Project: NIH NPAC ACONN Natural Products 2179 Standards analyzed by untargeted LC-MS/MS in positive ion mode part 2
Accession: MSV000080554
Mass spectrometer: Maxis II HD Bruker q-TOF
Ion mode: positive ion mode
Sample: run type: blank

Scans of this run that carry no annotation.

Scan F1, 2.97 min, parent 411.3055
77.006 [4%] 79.021 [1%] 81.067 [2%] 86.000 [1%] 93.070 [1%] 95.015 [6%] 95.059 [2%] 113.025 [4%] 117.036 [1%] 117.069 [1%] 125.072 [1%] 133.102 [1%] 136.126 [1%] 151.127 [1%] 167.061 [1%] 167.087 [1%] 178.110 [1%] 236.013 [1%] 245.103 [1%] 249.141 [1%] 256.090 [1%] 258.136 [1%] 266.178 [1%] 273.098 [1%] 301.144 [1%] 316.115 [1%] 317.214 [1%] 319.160 [1%] 323.147 [1%] 375.232 [1%] 393.211 [4%] 393.293 [15%] 394.198 [2%] 394.296 [4%] 395.270 [1%] 411.306 [100%]

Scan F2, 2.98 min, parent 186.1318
73.043 [4%] 75.027 [6%] 77.004 [6%] 77.044 [4%] 79.020 [100%] 80.029 [7%] 80.987 [5%] 81.003 [8%] 90.905 [6%] 90.949 [5%] 93.022 [5%] 93.036 [8%] 95.020 [20%] 95.047 [6%] 97.031 [16%] 97.046 [13%] 107.050 [5%] 113.024 [7%] 115.957 [4%] 121.990 [4%] 127.096 [9%] 129.055 [5%] 131.029 [4%] 143.088 [5%] 143.992 [7%] 145.105 [4%] 153.098 [5%] 159.009 [12%] 161.994 [4%] 163.036 [6%] 163.118 [27%] 164.128 [7%] 169.010 [3%] 171.903 [8%] 181.128 [14%] 182.137 [5%]

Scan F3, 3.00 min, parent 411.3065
77.005 [2%] 78.005 [1%] 86.890 [1%] 95.016 [7%] 95.061 [1%] 96.014 [1%] 97.065 [1%] 97.082 [1%] 107.013 [1%] 107.051 [1%] 113.026 [5%] 117.044 [1%] 123.005 [1%] 147.088 [1%] 151.119 [1%] 175.143 [1%] 181.085 [1%] 211.941 [1%] 232.043 [1%] 241.066 [1%] 256.998 [1%] 299.133 [1%] 309.175 [1%] 335.184 [1%] 356.037 [1%] 371.131 [1%] 377.301 [1%] 381.044 [1%] 393.208 [3%] 393.293 [14%] 394.298 [3%] 395.318 [1%] 411.305 [100%]

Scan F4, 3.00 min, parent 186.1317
73.045 [4%] 75.025 [3%] 76.964 [2%] 77.040 [7%] 78.998 [3%] 79.020 [100%] 80.017 [4%] 80.999 [6%] 87.905 [4%] 88.990 [5%] 93.037 [19%] 95.018 [12%] 97.032 [10%] 98.952 [4%] 99.063 [3%] 100.955 [3%] 107.051 [3%] 111.046 [5%] 113.025 [10%] 115.049 [4%] 118.980 [3%] 121.034 [4%] 125.009 [4%] 131.001 [4%] 133.017 [3%] 136.918 [6%] 143.083 [4%] 143.979 [2%] 150.983 [8%] 163.118 [12%] 171.973 [3%] 181.130 [7%]

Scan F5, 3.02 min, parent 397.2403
79.019 [2%] 81.063 [1%] 105.034 [1%] 136.976 [1%] 138.996 [1%] 147.035 [1%] 151.123 [1%] 153.044 [1%] 154.056 [1%] 167.057 [3%] 171.003 [1%] 180.995 [3%] 182.029 [1%] 182.986 [2%] 191.036 [2%] 199.103 [2%] 209.077 [2%] 247.085 [1%] 275.119 [2%] 281.153 [1%] 285.231 [1%] 287.696 [1%] 321.337 [1%] 337.029 [2%] 337.202 [2%] 338.070 [1%] 338.213 [1%] 353.095 [1%] 379.230 [6%] 379.318 [22%] 380.224 [2%] 380.287 [1%] 380.319 [4%] 381.248 [1%] 391.078 [1%] 397.240 [100%]

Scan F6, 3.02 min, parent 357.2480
77.001 [30%] 78.012 [9%] 79.019 [21%] 81.070 [15%] 91.022 [12%] 95.017 [100%] 95.087 [13%] 99.046 [8%] 105.072 [15%] 109.103 [11%] 113.028 [69%] 117.036 [10%] 123.076 [11%] 127.059 [14%] 128.012 [8%] 131.048 [18%] 133.029 [8%] 145.029 [19%] 159.089 [11%] 171.083 [10%] 177.165 [11%] 185.060 [13%] 197.091 [13%] 201.098 [11%] 203.175 [14%] 245.163 [12%] 253.168 [11%] 256.968 [9%] 258.128 [9%] 265.157 [8%] 321.225 [54%] 322.240 [15%] 339.201 [9%] 339.237 [50%] 340.237 [10%] 357.246 [16%]

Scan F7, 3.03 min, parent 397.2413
79.023 [2%] 95.061 [3%] 137.029 [2%] 152.964 [2%] 154.082 [1%] 155.029 [2%] 159.013 [2%] 159.082 [1%] 165.140 [1%] 167.051 [2%] 167.067 [3%] 170.051 [1%] 185.029 [1%] 192.045 [1%] 195.092 [1%] 203.113 [2%] 213.013 [1%] 217.028 [2%] 230.989 [1%] 233.001 [1%] 233.976 [1%] 241.953 [1%] 247.004 [1%] 249.234 [1%] 277.025 [1%] 307.180 [1%] 348.924 [1%] 352.234 [1%] 367.063 [1%] 379.168 [2%] 379.227 [6%] 379.317 [24%] 380.230 [2%] 380.320 [4%] 381.320 [1%] 397.239 [100%]

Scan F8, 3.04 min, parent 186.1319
77.006 [13%] 77.042 [4%] 79.021 [100%] 79.054 [6%] 80.021 [14%] 80.994 [12%] 90.903 [4%] 93.033 [11%] 95.015 [14%] 95.050 [3%] 96.009 [4%] 96.051 [3%] 97.006 [5%] 97.034 [24%] 99.064 [7%] 100.944 [3%] 105.037 [5%] 111.047 [5%] 115.056 [5%] 127.093 [9%] 129.053 [7%] 131.058 [7%] 135.082 [2%] 142.950 [5%] 143.013 [6%] 143.088 [3%] 143.982 [3%] 145.067 [3%] 145.103 [9%] 147.084 [5%] 157.007 [3%] 159.087 [6%] 161.082 [4%] 163.115 [16%] 181.130 [6%]

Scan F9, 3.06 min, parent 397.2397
79.023 [2%] 82.056 [1%] 95.090 [1%] 107.051 [1%] 118.074 [1%] 127.040 [2%] 154.054 [1%] 160.949 [1%] 167.050 [1%] 167.067 [1%] 168.072 [2%] 169.046 [1%] 175.025 [1%] 189.116 [1%] 199.003 [1%] 210.188 [1%] 212.954 [1%] 230.924 [1%] 241.044 [1%] 250.965 [1%] 277.025 [1%] 296.291 [1%] 299.155 [1%] 318.152 [1%] 319.122 [1%] 321.332 [1%] 325.170 [1%] 337.213 [1%] 338.970 [1%] 374.123 [1%] 379.230 [9%] 379.311 [15%] 379.414 [1%] 380.236 [2%] 380.316 [5%] 397.240 [100%]

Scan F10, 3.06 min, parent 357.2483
83.083 [6%] 85.030 [5%] 91.058 [11%] 95.016 [100%] 95.084 [13%] 111.083 [8%] 113.027 [15%] 113.050 [6%] 115.021 [9%] 121.032 [8%] 121.099 [8%] 129.037 [12%] 133.101 [12%] 141.073 [7%] 143.053 [7%] 147.024 [7%] 148.056 [10%] 149.137 [12%] 154.980 [6%] 157.033 [6%] 159.051 [11%] 161.061 [8%] 161.126 [7%] 171.084 [9%] 186.868 [6%] 217.129 [9%] 253.159 [7%] 255.178 [10%] 281.190 [6%] 285.192 [6%] 297.190 [10%] 321.226 [60%] 322.229 [11%] 339.236 [68%] 340.240 [14%] 342.215 [9%]

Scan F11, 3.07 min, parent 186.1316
77.002 [3%] 77.043 [15%] 78.887 [5%] 79.020 [100%] 79.998 [6%] 81.001 [11%] 90.948 [2%] 91.053 [5%] 95.020 [10%] 96.014 [5%] 97.007 [14%] 97.033 [20%] 99.011 [7%] 113.023 [3%] 115.056 [6%] 118.946 [5%] 120.051 [4%] 126.061 [7%] 127.093 [11%] 135.083 [3%] 139.004 [2%] 143.011 [5%] 145.970 [2%] 152.930 [7%] 158.951 [8%] 159.006 [4%] 161.994 [9%] 163.115 [15%] 164.117 [16%] 168.959 [4%] 181.027 [2%] 181.126 [3%]

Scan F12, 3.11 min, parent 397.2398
79.025 [2%] 95.016 [2%] 95.061 [1%] 108.084 [1%] 111.079 [1%] 117.092 [1%] 154.056 [2%] 155.023 [1%] 163.073 [1%] 165.008 [2%] 167.065 [3%] 168.069 [1%] 197.000 [1%] 201.046 [1%] 204.946 [1%] 227.949 [1%] 229.109 [1%] 240.998 [1%] 241.087 [1%] 259.084 [1%] 259.138 [2%] 275.115 [1%] 297.156 [1%] 319.204 [1%] 321.325 [1%] 330.941 [1%] 337.186 [2%] 379.238 [8%] 379.315 [27%] 379.712 [1%] 380.233 [4%] 380.313 [5%] 381.311 [2%] 383.234 [1%] 393.239 [1%] 397.241 [100%]

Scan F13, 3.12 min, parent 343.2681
77.005 [7%] 79.022 [7%] 81.071 [16%] 84.962 [8%] 91.055 [7%] 93.042 [6%] 95.016 [100%] 95.085 [7%] 109.032 [6%] 113.026 [21%] 121.034 [5%] 125.027 [3%] 147.014 [4%] 153.078 [4%] 158.053 [3%] 159.081 [5%] 167.054 [5%] 167.089 [6%] 173.100 [5%] 187.008 [3%] 188.022 [4%] 196.134 [3%] 202.962 [3%] 205.956 [3%] 207.001 [3%] 215.133 [4%] 241.041 [3%] 284.038 [4%] 287.206 [5%] 298.183 [3%] 308.252 [5%] 315.045 [3%] 325.255 [39%] 326.258 [4%] 326.309 [3%] 343.270 [6%]

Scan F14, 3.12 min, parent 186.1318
77.043 [9%] 79.020 [100%] 80.020 [4%] 80.999 [2%] 93.039 [7%] 95.011 [11%] 96.998 [6%] 97.032 [14%] 99.061 [2%] 102.035 [2%] 125.064 [2%] 126.927 [2%] 127.084 [3%] 128.095 [2%] 131.051 [2%] 143.978 [3%] 145.106 [3%] 159.005 [2%] 168.998 [2%]

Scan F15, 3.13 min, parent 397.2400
95.018 [4%] 109.067 [2%] 123.100 [2%] 123.115 [3%] 135.005 [2%] 145.048 [2%] 151.127 [2%] 153.049 [3%] 154.058 [2%] 164.995 [2%] 167.012 [1%] 167.031 [2%] 167.059 [3%] 179.158 [2%] 180.130 [2%] 195.094 [1%] 199.040 [2%] 216.100 [1%] 220.125 [1%] 235.045 [1%] 249.206 [2%] 251.165 [1%] 294.978 [1%] 301.207 [1%] 316.946 [1%] 333.257 [1%] 339.315 [2%] 357.163 [2%] 369.209 [2%] 378.211 [2%] 379.226 [4%] 379.316 [33%] 379.412 [1%] 380.326 [3%] 381.298 [2%] 397.239 [100%]

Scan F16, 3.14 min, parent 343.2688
70.064 [7%] 73.034 [6%] 77.003 [23%] 77.042 [5%] 79.023 [22%] 95.016 [100%] 95.087 [5%] 101.025 [7%] 106.028 [5%] 113.027 [35%] 117.034 [6%] 137.132 [8%] 139.097 [7%] 142.952 [7%] 145.069 [13%] 147.049 [5%] 159.084 [15%] 163.078 [18%] 165.039 [5%] 168.191 [6%] 172.058 [5%] 188.009 [6%] 196.052 [6%] 205.020 [5%] 215.135 [6%] 223.158 [6%] 231.134 [5%] 232.094 [6%] 240.236 [21%] 273.189 [12%] 287.199 [13%] 299.128 [5%] 300.953 [5%] 325.262 [82%] 326.257 [9%] 343.272 [18%]

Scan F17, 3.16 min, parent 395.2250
97.021 [1%] 112.085 [1%] 124.113 [2%] 129.048 [1%] 145.102 [1%] 153.912 [1%] 153.962 [1%] 154.055 [1%] 165.053 [2%] 167.063 [2%] 196.968 [1%] 202.065 [1%] 227.080 [1%] 232.991 [1%] 233.152 [2%] 244.969 [1%] 252.117 [1%] 255.070 [1%] 258.141 [1%] 259.170 [1%] 261.140 [1%] 275.119 [2%] 277.260 [1%] 298.906 [2%] 305.068 [1%] 317.159 [3%] 317.225 [1%] 321.201 [1%] 334.042 [1%] 345.172 [1%] 377.184 [3%] 377.306 [3%] 378.309 [1%] 379.311 [7%] 387.263 [2%] 395.224 [100%]

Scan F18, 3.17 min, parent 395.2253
91.052 [1%] 95.061 [2%] 108.932 [1%] 116.987 [1%] 145.982 [2%] 147.108 [1%] 152.968 [1%] 156.987 [2%] 195.991 [1%] 197.947 [1%] 209.113 [2%] 214.995 [1%] 215.026 [5%] 244.981 [1%] 249.120 [1%] 255.959 [2%] 260.158 [1%] 265.172 [1%] 275.026 [2%] 275.108 [2%] 283.051 [1%] 286.227 [2%] 293.116 [1%] 299.213 [1%] 304.087 [1%] 305.041 [1%] 306.973 [1%] 319.313 [2%] 321.298 [1%] 328.033 [1%] 333.241 [1%] 349.141 [1%] 377.207 [6%] 378.230 [1%] 379.317 [9%] 395.226 [100%]

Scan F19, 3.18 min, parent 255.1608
78.997 [6%] 83.085 [6%] 86.004 [6%] 87.046 [6%] 93.069 [30%] 95.086 [17%] 98.898 [24%] 105.070 [12%] 108.060 [7%] 109.099 [31%] 111.080 [22%] 119.084 [8%] 121.100 [9%] 122.115 [7%] 129.071 [6%] 132.977 [7%] 134.109 [14%] 134.984 [7%] 135.010 [7%] 137.099 [27%] 139.076 [50%] 147.117 [13%] 149.133 [45%] 151.146 [24%] 152.973 [10%] 158.943 [9%] 167.144 [25%] 179.898 [11%] 184.972 [8%] 185.035 [6%] 191.144 [26%] 194.927 [18%] 195.141 [100%] 219.139 [10%] 220.091 [6%] 237.147 [9%]

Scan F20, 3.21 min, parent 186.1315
72.079 [15%] 75.911 [6%] 77.001 [8%] 77.041 [7%] 78.978 [9%] 79.008 [32%] 79.021 [100%] 80.999 [19%] 93.035 [4%] 95.015 [17%] 96.957 [8%] 97.008 [17%] 97.030 [20%] 98.031 [9%] 98.058 [10%] 102.040 [25%] 109.067 [7%] 113.002 [9%] 113.028 [14%] 116.043 [9%] 117.010 [10%] 123.120 [6%] 126.924 [9%] 131.051 [6%] 140.071 [6%] 159.022 [8%] 163.120 [9%] 168.082 [8%] 168.177 [11%] 181.126 [8%]

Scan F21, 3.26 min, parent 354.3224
75.025 [22%] 77.006 [10%] 77.041 [39%] 79.019 [100%] 93.036 [33%] 94.037 [8%] 94.997 [9%] 95.015 [40%] 97.032 [36%] 111.044 [12%] 113.027 [18%] 113.083 [9%] 115.048 [12%] 121.101 [11%] 124.086 [10%] 129.037 [9%] 135.045 [8%] 135.086 [13%] 137.078 [8%] 140.091 [8%] 143.058 [11%] 167.059 [11%] 171.052 [16%] 205.059 [11%] 206.098 [9%] 227.111 [15%] 227.901 [12%] 239.126 [8%] 241.207 [9%] 243.207 [8%] 252.088 [8%] 285.266 [8%] 313.290 [20%] 331.301 [30%] 332.313 [18%] 337.216 [10%]

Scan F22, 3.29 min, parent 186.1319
75.026 [41%] 77.042 [12%] 78.988 [11%] 79.019 [100%] 80.999 [15%] 87.031 [11%] 91.056 [16%] 93.030 [9%] 95.012 [13%] 95.976 [11%] 97.034 [47%] 98.032 [11%] 102.036 [10%] 105.035 [12%] 108.917 [5%] 113.027 [24%] 117.071 [10%] 125.006 [11%] 127.091 [14%] 131.054 [13%] 142.069 [12%] 142.944 [16%] 143.012 [8%] 146.107 [10%] 152.978 [14%] 159.013 [8%] 162.961 [4%] 163.115 [15%] 164.103 [8%] 176.993 [11%] 182.125 [10%]

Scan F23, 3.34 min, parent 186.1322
79.022 [100%] 81.069 [8%] 90.905 [8%] 90.943 [6%] 91.048 [8%] 93.038 [29%] 93.068 [8%] 94.122 [7%] 95.015 [10%] 97.013 [14%] 97.032 [5%] 101.040 [12%] 104.049 [10%] 113.028 [19%] 115.056 [18%] 125.005 [7%] 127.006 [4%] 127.093 [6%] 131.050 [6%] 134.927 [9%] 141.029 [11%] 143.094 [13%] 145.103 [9%] 153.077 [11%] 155.060 [13%] 159.008 [15%] 162.002 [5%] 163.115 [30%] 173.903 [11%] 181.031 [8%]

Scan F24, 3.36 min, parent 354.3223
75.025 [16%] 77.007 [26%] 78.040 [8%] 79.020 [100%] 81.017 [10%] 89.045 [17%] 91.047 [9%] 91.059 [9%] 93.035 [8%] 95.017 [62%] 96.009 [8%] 96.021 [11%] 103.056 [20%] 111.118 [10%] 113.028 [19%] 115.059 [26%] 117.073 [42%] 121.068 [8%] 131.092 [33%] 134.939 [11%] 135.087 [26%] 147.082 [19%] 149.100 [15%] 165.127 [10%] 167.044 [13%] 167.180 [8%] 168.982 [8%] 213.094 [10%] 231.144 [9%] 263.233 [10%] 295.284 [29%] 313.296 [72%] 319.205 [9%] 331.304 [86%] 332.310 [36%] 337.213 [16%]

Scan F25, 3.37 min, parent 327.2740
77.002 [25%] 78.008 [8%] 79.018 [9%] 85.062 [14%] 93.029 [10%] 95.017 [100%] 95.050 [7%] 95.086 [11%] 96.015 [9%] 109.025 [9%] 109.102 [7%] 111.064 [6%] 113.026 [40%] 117.028 [12%] 123.078 [6%] 125.079 [6%] 128.968 [6%] 137.135 [7%] 141.072 [9%] 151.076 [12%] 161.001 [14%] 163.033 [10%] 170.912 [6%] 173.908 [7%] 208.037 [10%] 214.069 [7%] 239.196 [6%] 247.087 [7%] 253.049 [8%] 256.251 [14%] 257.183 [8%] 297.183 [8%] 309.262 [22%] 315.111 [8%] 317.255 [9%] 327.272 [89%]

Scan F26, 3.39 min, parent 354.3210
75.020 [12%] 77.004 [17%] 79.019 [100%] 91.056 [25%] 93.036 [32%] 95.017 [38%] 97.018 [12%] 97.032 [27%] 99.063 [14%] 102.039 [15%] 105.037 [6%] 111.047 [10%] 113.026 [16%] 117.072 [33%] 121.070 [12%] 129.034 [10%] 131.088 [25%] 135.089 [14%] 147.084 [11%] 175.121 [7%] 181.121 [7%] 186.225 [8%] 199.087 [8%] 209.094 [9%] 222.046 [10%] 225.066 [7%] 261.220 [6%] 267.253 [7%] 295.288 [10%] 311.274 [11%] 313.295 [45%] 313.739 [11%] 331.133 [6%] 331.308 [42%] 337.219 [14%] 349.312 [8%]

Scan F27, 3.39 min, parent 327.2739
77.005 [32%] 79.020 [30%] 81.069 [10%] 83.050 [6%] 93.036 [6%] 95.017 [100%] 98.035 [8%] 98.982 [17%] 107.049 [5%] 113.027 [12%] 117.038 [5%] 117.073 [10%] 121.032 [10%] 127.112 [5%] 131.034 [5%] 132.091 [6%] 138.143 [6%] 145.072 [5%] 146.068 [6%] 149.098 [9%] 151.081 [8%] 171.065 [7%] 171.123 [5%] 171.919 [6%] 179.137 [6%] 186.989 [6%] 188.924 [13%] 201.125 [7%] 220.884 [6%] 221.094 [9%] 233.200 [6%] 248.988 [5%] 252.193 [5%] 270.195 [5%] 283.246 [6%] 285.278 [5%]

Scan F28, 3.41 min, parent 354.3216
75.025 [10%] 77.004 [11%] 79.020 [100%] 83.089 [5%] 85.047 [5%] 93.039 [15%] 95.015 [38%] 95.086 [7%] 97.033 [18%] 97.047 [13%] 99.065 [7%] 103.054 [9%] 111.047 [11%] 113.026 [17%] 113.079 [5%] 117.075 [14%] 123.122 [7%] 131.090 [30%] 133.096 [6%] 135.084 [15%] 149.098 [5%] 157.090 [5%] 167.050 [8%] 181.066 [6%] 195.078 [9%] 225.108 [5%] 245.227 [5%] 247.740 [5%] 279.247 [6%] 295.290 [8%] 313.293 [34%] 314.294 [11%] 331.302 [41%] 332.306 [13%] 337.222 [8%] 349.315 [7%]

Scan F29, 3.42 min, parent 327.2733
77.005 [48%] 78.005 [7%] 79.021 [15%] 80.018 [6%] 81.001 [9%] 93.034 [11%] 93.072 [7%] 95.017 [100%] 96.019 [13%] 98.984 [52%] 105.036 [7%] 107.050 [6%] 109.102 [9%] 113.027 [33%] 114.051 [6%] 116.997 [17%] 117.037 [7%] 121.066 [7%] 129.065 [6%] 134.979 [7%] 135.086 [9%] 142.063 [7%] 147.080 [6%] 151.076 [5%] 159.118 [6%] 183.020 [7%] 184.133 [6%] 186.994 [11%] 200.114 [6%] 235.188 [8%] 238.991 [5%] 249.256 [6%] 265.215 [5%] 269.102 [6%] 309.258 [24%] 327.277 [54%]

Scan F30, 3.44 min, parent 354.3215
75.025 [10%] 77.003 [42%] 77.042 [8%] 79.019 [100%] 93.037 [22%] 95.016 [71%] 95.038 [6%] 95.049 [8%] 97.029 [18%] 103.058 [8%] 105.039 [7%] 105.071 [9%] 107.051 [15%] 113.029 [11%] 115.055 [8%] 117.075 [33%] 121.067 [10%] 131.091 [20%] 135.083 [13%] 144.093 [7%] 147.084 [25%] 149.097 [7%] 157.070 [6%] 159.118 [6%] 170.108 [6%] 170.991 [6%] 198.960 [5%] 201.987 [6%] 245.234 [7%] 295.284 [25%] 313.293 [36%] 314.297 [12%] 331.304 [66%] 332.305 [8%] 337.221 [9%] 349.316 [14%]

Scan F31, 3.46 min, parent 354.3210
75.026 [15%] 77.005 [15%] 77.043 [7%] 79.020 [100%] 81.001 [13%] 85.046 [4%] 93.034 [15%] 95.016 [37%] 97.031 [24%] 97.048 [10%] 99.062 [10%] 103.057 [9%] 107.054 [5%] 113.029 [15%] 115.056 [8%] 117.074 [43%] 121.060 [5%] 125.083 [4%] 131.092 [15%] 135.085 [18%] 145.104 [5%] 147.084 [10%] 150.097 [5%] 153.006 [7%] 163.066 [5%] 167.050 [6%] 168.983 [5%] 195.083 [5%] 211.109 [5%] 221.106 [5%] 252.153 [4%] 295.282 [6%] 313.292 [31%] 331.300 [21%] 337.215 [13%] 349.317 [7%]

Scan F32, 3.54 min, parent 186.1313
77.004 [16%] 77.042 [8%] 79.020 [100%] 81.016 [4%] 93.033 [12%] 95.014 [20%] 95.051 [7%] 97.031 [45%] 116.975 [12%] 117.074 [4%] 121.071 [10%] 125.080 [9%] 130.058 [5%] 154.966 [7%] 157.015 [4%] 159.008 [12%] 163.115 [14%]

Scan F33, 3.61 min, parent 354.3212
75.025 [10%] 77.006 [8%] 77.041 [5%] 79.020 [100%] 80.023 [3%] 80.998 [6%] 81.071 [4%] 91.057 [12%] 93.036 [20%] 95.017 [26%] 95.053 [4%] 97.032 [32%] 97.101 [8%] 101.042 [6%] 107.054 [3%] 111.048 [5%] 113.027 [14%] 113.078 [6%] 117.073 [24%] 121.068 [3%] 125.072 [3%] 131.087 [11%] 135.084 [4%] 141.107 [3%] 147.084 [8%] 208.123 [3%] 227.106 [3%] 262.898 [3%] 285.265 [4%] 296.287 [3%] 311.268 [3%] 313.293 [35%] 314.298 [4%] 325.781 [3%] 331.303 [49%] 332.307 [7%]

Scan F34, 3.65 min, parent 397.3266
145.044 [3%] 153.049 [4%] 154.057 [8%] 167.065 [15%] 168.072 [8%] 181.088 [3%] 321.330 [6%] 379.244 [2%] 379.314 [100%] 380.318 [21%] 397.326 [28%]

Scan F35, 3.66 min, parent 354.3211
75.023 [8%] 77.005 [16%] 77.042 [10%] 79.020 [100%] 80.018 [5%] 80.999 [10%] 93.037 [38%] 95.016 [33%] 97.034 [32%] 99.013 [4%] 99.064 [11%] 101.043 [5%] 103.058 [18%] 111.048 [14%] 111.120 [9%] 113.026 [18%] 117.072 [30%] 121.068 [7%] 129.072 [5%] 131.056 [4%] 131.088 [13%] 135.083 [10%] 147.087 [12%] 149.099 [7%] 157.026 [4%] 167.050 [5%] 185.062 [5%] 213.143 [7%] 285.261 [6%] 293.264 [5%] 295.283 [7%] 313.294 [35%] 331.306 [41%] 332.306 [7%] 349.316 [12%] 354.316 [12%]

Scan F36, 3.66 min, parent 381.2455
81.070 [1%] 97.100 [1%] 113.018 [1%] 121.103 [1%] 122.038 [1%] 129.047 [4%] 131.008 [1%] 134.994 [1%] 145.039 [1%] 146.019 [1%] 162.075 [1%] 164.916 [1%] 167.061 [1%] 171.021 [1%] 180.027 [1%] 195.054 [1%] 198.995 [1%] 205.006 [1%] 213.066 [1%] 217.019 [1%] 219.084 [1%] 228.992 [1%] 233.025 [1%] 257.089 [1%] 283.276 [1%] 285.072 [1%] 295.061 [1%] 319.225 [1%] 330.722 [1%] 331.056 [1%] 345.210 [1%] 362.750 [1%] 363.236 [6%] 363.326 [1%] 364.234 [1%] 381.244 [100%]

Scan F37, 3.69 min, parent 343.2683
77.004 [31%] 81.067 [6%] 93.070 [10%] 95.016 [100%] 95.084 [9%] 96.017 [7%] 97.014 [13%] 99.119 [4%] 105.039 [16%] 109.034 [6%] 109.099 [7%] 113.026 [35%] 115.025 [4%] 117.037 [9%] 121.030 [10%] 123.119 [6%] 129.036 [7%] 133.013 [4%] 135.084 [6%] 145.070 [9%] 147.048 [4%] 157.067 [4%] 171.080 [5%] 181.105 [4%] 183.006 [4%] 196.036 [7%] 203.107 [6%] 220.209 [4%] 240.232 [17%] 255.086 [4%] 282.288 [7%] 297.203 [4%] 307.248 [12%] 325.258 [24%] 326.261 [7%] 343.268 [22%]

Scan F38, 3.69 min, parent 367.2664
85.066 [3%] 95.087 [4%] 95.961 [3%] 96.082 [2%] 108.885 [2%] 113.109 [4%] 119.000 [3%] 123.121 [5%] 125.022 [2%] 155.021 [2%] 165.007 [3%] 165.052 [3%] 183.016 [2%] 188.964 [4%] 197.044 [3%] 198.011 [2%] 198.982 [2%] 199.003 [2%] 202.962 [3%] 214.008 [4%] 214.966 [2%] 214.993 [7%] 215.990 [2%] 216.959 [2%] 219.985 [5%] 225.104 [3%] 232.998 [5%] 234.991 [3%] 235.091 [3%] 248.997 [7%] 253.107 [3%] 261.959 [2%] 289.055 [4%] 293.140 [3%] 346.167 [3%] 367.266 [100%]

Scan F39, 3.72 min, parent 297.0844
73.046 [10%] 81.063 [3%] 91.058 [27%] 92.050 [3%] 95.045 [4%] 96.990 [3%] 102.879 [3%] 109.069 [5%] 169.016 [3%] 169.040 [5%] 173.804 [3%] 191.002 [3%] 197.013 [3%] 205.032 [3%] 207.028 [7%] 209.010 [7%] 223.029 [18%] 225.042 [58%] 226.044 [8%] 227.023 [50%] 228.025 [10%] 229.014 [5%] 232.999 [3%] 243.056 [5%] 247.015 [8%] 265.015 [5%] 266.021 [5%] 267.000 [78%] 267.185 [3%] 267.996 [5%] 268.992 [5%] 281.048 [13%] 282.057 [4%] 283.030 [100%] 284.030 [13%] 285.008 [9%]

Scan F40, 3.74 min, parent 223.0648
73.030 [10%] 73.046 [21%] 74.043 [10%] 79.020 [27%] 91.058 [58%] 93.041 [26%] 95.011 [18%] 103.010 [14%] 105.007 [13%] 116.064 [10%] 118.997 [21%] 124.989 [11%] 128.967 [13%] 133.014 [12%] 136.989 [11%] 137.006 [22%] 149.042 [11%] 150.985 [15%] 153.003 [15%] 155.018 [12%] 155.978 [10%] 161.058 [10%] 163.071 [13%] 169.037 [100%] 171.013 [84%] 172.021 [12%] 177.022 [12%] 186.991 [18%] 189.027 [14%] 191.003 [23%] 192.000 [11%] 196.973 [45%] 199.002 [18%] 199.157 [11%] 207.033 [51%] 209.012 [58%]
